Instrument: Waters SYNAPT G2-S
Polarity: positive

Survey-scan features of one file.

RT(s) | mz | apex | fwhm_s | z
191 | 532.078 | 6.8e2 | 4 | -
191 | 265.083 | 5.4e2 | 4 | -
191 | 234.148 | 5.4e2 | 6 | -
191 | 245.045 | 5.2e2 | 4 | -
191 | 145.065 | 4.8e2 | 5 | -
191 | 219.104 | 4.1e2 | 4 | -
192 | 269.136 | 2.7e3 | 4 | -
192 | 473.053 | 1.8e3 | 4 | -
192 | 479.168 | 1.1e3 | 6 | -
192 | 513.072 | 9.1e2 | 4 | -
192 | 260.102 | 8.4e2 | 3 | -
192 | 381.091 | 7.1e2 | 5 | -
192 | 211.133 | 6.8e2 | 4 | -
192 | 201.055 | 6.1e2 | 4 | -
192 | 199.022 | 5.4e2 | 4 | -
192 | 533.083 | 4.2e2 | 4 | -
192 | 205.123 | 3.9e2 | 8 | -
193 | 259.097 | 2.5e3 | 6 | -
193 | 165.128 | 8.0e2 | 12 | -
193 | 452.155 | 7.1e2 | 6 | -
193 | 457.113 | 6.7e2 | 5 | -
193 | 207.065 | 3.7e2 | 9 | -
194 | 238.144 | 6.9e3 | 5 | -
194 | 156.066 | 5.5e3 | 5 | -
194 | 163.112 | 3.8e3 | 5 | -
194 | 240.159 | 2.6e3 | 6 | 1
194 | 121.102 | 2.5e3 | 5 | -
194 | 260.126 | 2.1e3 | 4 | -
194 | 280.152 | 1.6e3 | 6 | -
194 | 191.143 | 1.6e3 | 5 | -
194 | 135.117 | 1.3e3 | 5 | -
194 | 145.101 | 1.1e3 | 10 | -
194 | 225.109 | 6.6e2 | 5 | -
194 | 252.161 | 4.4e2 | 12 | -
194 | 241.086 | 4.3e2 | 9 | -
194 | 249.111 | 4.2e2 | 13 | -
194 | 383.169 | 3.7e2 | 5 | -
194 | 109.065 | 3.7e2 | 8 | -
196 | 309.178 | 2.1e3 | 5 | -
196 | 287.055 | 1.7e3 | 5 | -
196 | 357.188 | 1.5e3 | 6 | -
196 | 1132.112 | 7.8e2 | 6 | 3
196 | 425.179 | 6.9e2 | 8 | -
196 | 171.116 | 6.7e2 | 4 | -
196 | 267.159 | 4.5e2 | 13 | -
196 | 233.155 | 4.0e2 | 19 | -
196 | 335.149 | 3.5e2 | 5 | -
197 | 275.126 | 1.8e3 | 7 | 1
197 | 235.133 | 1.7e3 | 15 | -
197 | 217.123 | 1.4e3 | 5 | -
197 | 207.138 | 9.7e2 | 9 | -
197 | 189.127 | 9.5e2 | 6 | -
197 | 376.222 | 6.3e2 | 22 | -
198 | 507.113 | 5.7e3 | 5 | -
198 | 266.139 | 2.0e3 | 4 | -
198 | 331.081 | 1.2e3 | 5 | -
198 | 149.096 | 1.2e3 | 7 | -
198 | 267.055 | 9.3e2 | 4 | -
199 | 256.155 | 5.0e3 | 4 | -
199 | 412.142 | 3.9e3 | 4 | -
199 | 181.123 | 2.2e3 | 4 | -
199 | 239.125 | 1.9e3 | 7 | -
199 | 477.102 | 1.8e3 | 4 | -
199 | 248.050 | 1.7e3 | 4 | -
199 | 396.111 | 1.6e3 | 4 | -
199 | 235.095 | 8.4e2 | 6 | -
199 | 325.085 | 8.0e2 | 4 | -
199 | 220.056 | 7.3e2 | 4 | -
199 | 306.135 | 4.2e2 | 10 | -
199 | 300.119 | 4.1e2 | 5 | -
199 | 409.022 | 4.0e2 | 12 | -
199 | 461.137 | 3.8e2 | 5 | -
199 | 139.112 | 3.7e2 | 7 | -
200 | 459.129 | 5.8e3 | 4 | -
200 | 255.065 | 5.2e3 | 4 | -
200 | 415.164 | 4.2e3 | 4 | 1
200 | 401.175 | 4.1e3 | 4 | 1
200 | 227.059 | 3.3e3 | 5 | -
200 | 273.103 | 3.1e3 | 5 | -
200 | 233.077 | 1.7e3 | 5 | -
200 | 430.129 | 1.7e3 | 4 | -
200 | 254.098 | 1.1e3 | 4 | -
200 | 395.203 | 1.0e3 | 4 | -
200 | 232.170 | 9.6e2 | 3 | -
200 | 287.091 | 9.5e2 | 7 | -
200 | 301.071 | 7.6e2 | 15 | -
200 | 243.033 | 6.5e2 | 4 | -
200 | 302.057 | 5.7e2 | 5 | -
200 | 198.034 | 5.1e2 | 4 | -
200 | 139.007 | 5.1e2 | 5 | -
200 | 423.159 | 4.6e2 | 9 | -
201 | 211.094 | 3.1e3 | 5 | -
201 | 259.076 | 1.5e3 | 5 | -
201 | 161.060 | 1.4e3 | 4 | -
201 | 231.081 | 1.2e3 | 5 | -
201 | 283.103 | 9.3e2 | 4 | -
201 | 383.165 | 8.8e2 | 4 | -
201 | 209.049 | 8.2e2 | 4 | -
201 | 193.121 | 6.7e2 | 16 | -
201 | 195.122 | 6.5e2 | 5 | -
201 | 253.144 | 5.1e2 | 7 | -
201 | 297.167 | 4.9e2 | 10 | -
201 | 385.183 | 4.8e2 | 12 | -
201 | 260.088 | 4.6e2 | 8 | -
201 | 145.068 | 4.3e2 | 4 | -
202 | 134.097 | 7.3e3 | 4 | -
202 | 261.121 | 5.1e3 | 4 | -
202 | 197.129 | 4.2e3 | 4 | -
202 | 251.126 | 1.0e3 | 4 | -
202 | 365.121 | 9.6e2 | 4 | -
202 | 307.119 | 7.8e2 | 4 | -
202 | 311.183 | 6.9e2 | 4 | -
202 | 367.173 | 5.8e2 | 4 | -
202 | 265.105 | 5.1e2 | 6 | -
202 | 309.167 | 4.9e2 | 21 | -
202 | 413.268 | 4.3e2 | 7 | -
202 | 437.148 | 3.9e2 | 4 | -
202 | 339.176 | 3.5e2 | 8 | -
202 | 177.055 | 3.4e2 | 25 | -
203 | 265.142 | 1.2e3 | 8 | -
203 | 295.152 | 1.2e3 | 7 | -
203 | 227.125 | 1.1e3 | 5 | -
203 | 153.055 | 5.2e2 | 5 | -
203 | 409.145 | 3.7e2 | 4 | -
204 | 199.180 | 6.1e2 | 4 | -
204 | 223.131 | 6.1e2 | 8 | -
204 | 295.188 | 4.3e2 | 5 | -
204 | 323.182 | 3.8e2 | 5 | -
205 | 859.187 | 8.6e2 | 4 | -
205 | 413.265 | 3.8e2 | 48 | -
205 | 158.064 | 3.7e2 | 4 | -
206 | 130.066 | 4.0e3 | 3 | -
206 | 293.138 | 2.3e3 | 4 | -
206 | 165.092 | 1.0e3 | 5 | -
206 | 197.117 | 9.6e2 | 5 | -
206 | 509.162 | 9.4e2 | 4 | -
206 | 344.153 | 8.1e2 | 6 | -
206 | 525.130 | 4.6e2 | 4 | -
206 | 252.122 | 3.9e2 | 12 | -
207 | 238.105 | 4.2e3 | 5 | 1
207 | 141.091 | 2.4e3 | 5 | -
207 | 193.086 | 2.3e3 | 4 | -
207 | 176.071 | 1.9e3 | 4 | -
207 | 198.112 | 1.3e3 | 4 | -
207 | 460.210 | 1.3e3 | 4 | -
207 | 282.181 | 1.3e3 | 4 | -
207 | 300.115 | 7.6e2 | 7 | -
207 | 151.076 | 6.3e2 | 4 | -
207 | 191.142 | 4.0e2 | 3 | -
208 | 508.181 | 1.9e3 | 4 | -
208 | 170.118 | 1.3e3 | 4 | 1
208 | 541.803 | 9.0e2 | 6 | 2
208 | 315.123 | 9.0e2 | 6 | -
208 | 219.138 | 6.8e2 | 7 | -
208 | 201.127 | 6.3e2 | 4 | -
208 | 262.113 | 6.3e2 | 8 | -
208 | 358.223 | 5.9e2 | 4 | -
209 | 342.054 | 3.1e3 | 5 | -
209 | 247.133 | 1.4e3 | 6 | -
209 | 205.122 | 4.2e2 | 7 | -
210 | 218.079 | 7.0e3 | 5 | -
210 | 209.117 | 4.4e3 | 5 | 1
210 | 234.149 | 4.1e3 | 5 | -
210 | 233.141 | 2.8e3 | 6 | -
210 | 235.133 | 2.4e3 | 6 | -
210 | 411.161 | 2.2e3 | 5 | 1
210 | 275.125 | 2.1e3 | 5 | -
210 | 218.118 | 1.1e3 | 5 | -
210 | 122.097 | 1.1e3 | 5 | -
210 | 132.081 | 5.3e2 | 8 | -
210 | 377.000 | 5.3e2 | 14 | -
210 | 139.039 | 5.0e2 | 13 | -
212 | 195.099 | 3.7e3 | 4 | -
212 | 173.083 | 1.9e3 | 4 | -
212 | 172.076 | 1.6e3 | 5 | -
212 | 186.092 | 1.2e3 | 6 | -
212 | 109.101 | 1.1e3 | 6 | -
212 | 144.081 | 1.0e3 | 6 | -
212 | 205.085 | 7.7e2 | 7 | -
212 | 259.096 | 6.8e2 | 11 | -
212 | 163.112 | 6.4e2 | 14 | -
212 | 217.081 | 6.1e2 | 6 | -
212 | 427.138 | 4.0e2 | 8 | -
212 | 191.107 | 3.6e2 | 30 | -
213 | 162.022 | 3.0e3 | 5 | -
213 | 215.128 | 6.6e2 | 5 | -
213 | 413.142 | 4.5e2 | 5 | -
213 | 237.110 | 3.8e2 | 9 | -
214 | 383.167 | 1.7e3 | 4 | -
214 | 285.075 | 1.2e3 | 4 | -
214 | 147.117 | 7.5e2 | 7 | -
214 | 452.189 | 7.4e2 | 4 | -
214 | 342.228 | 6.6e2 | 7 | -
214 | 489.140 | 6.6e2 | 4 | -
214 | 163.076 | 3.7e2 | 7 | -
215 | 133.102 | 7.1e3 | 4 | -
215 | 211.169 | 6.7e3 | 4 | 1
215 | 193.159 | 5.2e3 | 4 | 1
215 | 425.153 | 4.8e3 | 4 | 1
215 | 369.190 | 3.7e3 | 4 | -
215 | 119.086 | 3.0e3 | 4 | -
215 | 541.094 | 2.4e3 | 4 | 1
215 | 387.201 | 2.4e3 | 4 | 1
215 | 440.112 | 1.8e3 | 4 | -
215 | 278.136 | 1.7e3 | 5 | -
215 | 256.154 | 1.7e3 | 5 | -
215 | 404.227 | 1.6e3 | 4 | -
215 | 557.065 | 1.4e3 | 4 | -
215 | 213.078 | 1.2e3 | 4 | -
215 | 135.117 | 1.1e3 | 5 | -
215 | 393.209 | 1.1e3 | 4 | -
215 | 471.154 | 1.1e3 | 4 | -
215 | 233.151 | 9.6e2 | 6 | -
215 | 471.191 | 9.5e2 | 4 | -
215 | 441.118 | 9.4e2 | 5 | -
215 | 485.181 | 8.6e2 | 7 | -
215 | 105.070 | 8.2e2 | 5 | -
215 | 431.166 | 7.8e2 | 8 | -
215 | 219.101 | 4.8e2 | 5 | -
215 | 350.117 | 4.6e2 | 5 | -
216 | 153.091 | 1.5e3 | 5 | -
216 | 374.254 | 5.2e2 | 5 | -
216 | 223.094 | 4.8e2 | 5 | -
216 | 269.135 | 4.4e2 | 9 | -
216 | 301.162 | 4.0e2 | 5 | -
217 | 254.139 | 1.6e3 | 5 | -
217 | 179.107 | 1.2e3 | 6 | -
217 | 369.116 | 9.4e2 | 5 | -
217 | 294.131 | 8.1e2 | 4 | -
217 | 308.147 | 7.4e2 | 6 | -
217 | 272.149 | 6.2e2 | 4 | -
218 | 461.107 | 1.4e3 | 4 | -
218 | 344.197 | 1.3e3 | 5 | -
218 | 268.155 | 7.7e2 | 5 | -
218 | 207.065 | 6.6e2 | 11 | -
218 | 180.985 | 4.4e2 | 8 | -
219 | 385.184 | 1.6e3 | 4 | -
219 | 341.218 | 1.4e3 | 4 | -
219 | 428.138 | 7.8e2 | 4 | -
219 | 194.118 | 5.6e2 | 8 | -
219 | 159.957 | 5.2e2 | 42 | -
219 | 165.055 | 4.8e2 | 5 | -
220 | 372.237 | 1.8e3 | 5 | 1
220 | 253.143 | 6.1e2 | 4 | -
220 | 337.162 | 5.0e2 | 16 | -
220 | 137.059 | 3.6e2 | 20 | -
221 | 211.170 | 1.0e3 | 9 | -
221 | 163.076 | 4.9e2 | 7 | -
221 | 149.014 | 4.1e2 | 15 | -
222 | 207.101 | 5.6e2 | 9 | -
222 | 459.220 | 5.0e2 | 12 | -
222 | 193.160 | 3.6e2 | 6 | -
223 | 239.139 | 2.1e3 | 5 | -
223 | 134.097 | 1.9e3 | 4 | -
223 | 176.107 | 1.2e3 | 7 | -
223 | 221.129 | 8.8e2 | 4 | -
223 | 295.187 | 3.6e2 | 7 | -
224 | 281.149 | 5.9e3 | 5 | 1
224 | 249.146 | 5.0e3 | 4 | -
224 | 308.118 | 3.7e3 | 5 | -
224 | 148.112 | 1.0e3 | 4 | -
224 | 319.106 | 1.0e3 | 4 | -
224 | 372.174 | 7.7e2 | 3 | -
224 | 173.133 | 7.1e2 | 8 | -
224 | 263.140 | 6.8e2 | 7 | -
224 | 225.075 | 5.9e2 | 7 | -
224 | 321.168 | 5.2e2 | 12 | -
224 | 179.143 | 3.5e2 | 5 | -
225 | 149.133 | 6.5e3 | 5 | -
225 | 195.138 | 6.4e3 | 5 | -
225 | 153.128 | 6.0e3 | 5 | -
225 | 206.154 | 5.2e3 | 5 | -
225 | 118.050 | 2.9e3 | 5 | -
225 | 133.102 | 2.9e3 | 5 | -
225 | 276.179 | 2.4e3 | 5 | -
225 | 235.133 | 2.0e3 | 7 | 1
225 | 224.165 | 1.9e3 | 5 | -
225 | 159.117 | 1.7e3 | 5 | -
225 | 195.100 | 1.7e3 | 6 | -
225 | 294.127 | 1.6e3 | 5 | -
225 | 151.112 | 1.6e3 | 5 | -
225 | 314.134 | 1.5e3 | 5 | -
225 | 267.120 | 1.4e3 | 6 | -
225 | 182.081 | 1.4e3 | 5 | -
225 | 278.134 | 1.2e3 | 5 | -
225 | 368.149 | 1.1e3 | 6 | 1
225 | 466.171 | 1.0e3 | 6 | -
225 | 297.168 | 9.9e2 | 5 | -
225 | 107.086 | 9.2e2 | 6 | -
225 | 181.086 | 8.9e2 | 7 | -
225 | 354.160 | 8.8e2 | 6 | -
225 | 471.126 | 7.8e2 | 5 | -
225 | 193.122 | 6.9e2 | 5 | -
225 | 131.086 | 6.8e2 | 6 | -
225 | 189.128 | 6.0e2 | 5 | -
225 | 475.087 | 5.6e2 | 7 | -
225 | 275.124 | 5.5e2 | 9 | -
225 | 309.133 | 5.4e2 | 6 | -
225 | 237.111 | 5.4e2 | 6 | -
225 | 416.265 | 5.1e2 | 5 | -
225 | 117.070 | 4.1e2 | 8 | -
225 | 340.133 | 4.1e2 | 7 | -
225 | 233.118 | 4.1e2 | 25 | -
225 | 211.064 | 4.0e2 | 6 | -
225 | 187.111 | 3.5e2 | 11 | -
226 | 299.055 | 7.3e3 | 5 | 1
226 | 210.111 | 2.2e3 | 5 | -
226 | 273.112 | 1.9e3 | 5 | -
226 | 226.076 | 1.7e3 | 5 | -
226 | 291.120 | 1.2e3 | 5 | -
226 | 286.107 | 1.0e3 | 5 | -
226 | 214.102 | 9.2e2 | 5 | -
226 | 232.092 | 8.8e2 | 6 | -
226 | 113.987 | 6.1e2 | 6 | -
226 | 121.102 | 6.0e2 | 13 | -
226 | 301.071 | 5.9e2 | 6 | -
226 | 251.126 | 5.8e2 | 8 | -
226 | 398.184 | 4.7e2 | 6 | -
226 | 279.158 | 4.3e2 | 18 | -
226 | 247.094 | 3.7e2 | 7 | -
226 | 147.080 | 3.5e2 | 17 | -
226 | 205.123 | 3.5e2 | 11 | -
228 | 209.118 | 2.4e3 | 5 | -
228 | 331.082 | 1.6e3 | 5 | -
228 | 357.188 | 1.3e3 | 4 | -
228 | 411.162 | 1.3e3 | 6 | -
228 | 191.143 | 7.1e2 | 10 | -
228 | 209.153 | 7.1e2 | 6 | -
228 | 407.168 | 4.4e2 | 5 | -
228 | 235.095 | 3.9e2 | 7 | -
228 | 236.167 | 3.7e2 | 13 | -
229 | 507.113 | 4.4e3 | 5 | -
229 | 216.139 | 5.2e2 | 4 | -
230 | 357.088 | 1.8e3 | 7 | -
230 | 163.112 | 8.8e2 | 7 | -
230 | 238.144 | 6.8e2 | 5 | -
231 | 156.066 | 6.8e2 | 6 | -
231 | 458.170 | 6.3e2 | 10 | -
231 | 374.255 | 3.9e2 | 8 | -
232 | 203.110 | 5.9e3 | 5 | -
232 | 167.070 | 3.8e3 | 4 | -
232 | 125.097 | 3.8e3 | 4 | -
232 | 121.065 | 2.9e3 | 4 | -
232 | 291.157 | 2.2e3 | 4 | -
232 | 249.146 | 1.9e3 | 4 | 1
232 | 251.164 | 1.7e3 | 4 | -
232 | 220.136 | 1.5e3 | 5 | -
232 | 477.103 | 1.1e3 | 5 | 1
232 | 233.153 | 1.1e3 | 4 | -
232 | 143.107 | 1.1e3 | 4 | -
232 | 265.039 | 7.3e2 | 5 | -
232 | 215.143 | 4.4e2 | 4 | -
232 | 197.118 | 3.8e2 | 3 | -
233 | 247.133 | 2.2e3 | 4 | -
233 | 265.143 | 2.1e3 | 4 | -
233 | 293.136 | 9.4e2 | 5 | -
233 | 219.138 | 7.6e2 | 7 | -
233 | 335.107 | 6.6e2 | 4 | -
233 | 171.149 | 5.1e2 | 37 | -
233 | 201.127 | 4.8e2 | 5 | -
234 | 266.139 | 9.6e2 | 9 | -
234 | 217.123 | 6.4e2 | 6 | -
234 | 245.117 | 6.3e2 | 5 | -
234 | 473.231 | 5.1e2 | 5 | -
234 | 353.034 | 3.8e2 | 14 | -
235 | 263.128 | 1.6e3 | 5 | -
235 | 582.217 | 1.0e3 | 4 | -
235 | 137.988 | 4.6e2 | 46 | -
235 | 139.076 | 4.4e2 | 5 | -
235 | 177.164 | 4.3e2 | 6 | -
236 | 516.248 | 2.0e3 | 7 | 1
236 | 376.270 | 1.4e3 | 4 | -
236 | 253.156 | 6.5e2 | 4 | -
236 | 357.214 | 3.6e2 | 7 | -
236 | 387.159 | 3.5e2 | 6 | -
237 | 273.076 | 1.0e3 | 14 | 1
237 | 461.107 | 7.4e2 | 4 | -
237 | 285.076 | 6.9e2 | 4 | -
237 | 159.958 | 4.4e2 | 18 | -
237 | 398.254 | 3.7e2 | 4 | -
238 | 395.164 | 1.1e3 | 4 | -
238 | 344.243 | 4.7e2 | 4 | -
239 | 249.147 | 2.1e3 | 4 | -
239 | 137.060 | 1.1e3 | 4 | -
239 | 385.182 | 5.0e2 | 4 | -
240 | 288.070 | 8.7e2 | 4 | -
240 | 272.061 | 7.8e2 | 8 | -
240 | 371.166 | 5.4e2 | 7 | -
240 | 280.096 | 4.6e2 | 12 | -
241 | 328.122 | 7.5e2 | 3 | -
241 | 125.987 | 6.4e2 | 32 | -
242 | 164.107 | 2.2e3 | 6 | -
242 | 166.087 | 8.0e2 | 6 | -
242 | 226.108 | 6.4e2 | 5 | -
242 | 301.072 | 6.2e2 | 8 | -
242 | 325.143 | 5.1e2 | 7 | -
244 | 135.117 | 5.7e3 | 5 | -
244 | 392.228 | 4.2e3 | 5 | -
244 | 413.155 | 4.0e3 | 4 | -
244 | 325.176 | 2.7e3 | 5 | -
